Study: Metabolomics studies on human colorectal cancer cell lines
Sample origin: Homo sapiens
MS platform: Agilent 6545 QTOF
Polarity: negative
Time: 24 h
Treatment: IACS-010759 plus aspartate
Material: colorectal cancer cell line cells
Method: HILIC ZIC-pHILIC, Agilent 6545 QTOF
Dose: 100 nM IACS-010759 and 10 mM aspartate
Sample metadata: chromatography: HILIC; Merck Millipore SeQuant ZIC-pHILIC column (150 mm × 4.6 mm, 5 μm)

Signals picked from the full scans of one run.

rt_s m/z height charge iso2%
125 342.024 1.3e4 - -
126 417.073 8.9e5 1 3
126 234.004 1.3e5 1 -
126 234.023 7.4e4 - -
126 190.014 5.9e4 - -
126 416.088 5.7e4 - -
126 329.092 5.3e4 1 -
126 434.100 5.1e4 - -
126 373.081 4.9e4 1 -
126 436.089 4.5e4 - -
126 146.025 3.8e4 1 -
126 389.077 3.7e4 1 -
126 616.065 3.6e4 - -
126 799.132 3.6e4 1 19
126 326.030 3.4e4 1 -
126 433.067 3.4e4 - -
126 190.031 3.0e4 - -
126 817.144 2.9e4 1 -
126 391.095 2.7e4 - -
126 329.113 2.7e4 - -
126 708.093 2.6e4 2 -
126 373.103 2.6e4 - -
126 717.102 2.0e4 - -
126 146.040 2.0e4 - -
126 634.076 1.9e4 1 -
126 389.098 1.9e4 - -
126 326.050 1.8e4 1 -
126 608.103 1.6e4 1 -
126 138.020 1.6e4 - -
126 372.099 1.5e4 - -
126 233.020 1.4e4 - -
126 726.106 1.4e4 2 -
126 451.078 1.3e4 - -
126 407.089 1.3e4 - -
126 86.000 1.3e4 - -
126 617.166 1.3e4 1 -
126 599.152 1.3e4 1 -
126 426.082 1.2e4 2 -
126 516.570 1.2e4 1 -
126 477.731 1.1e4 - -
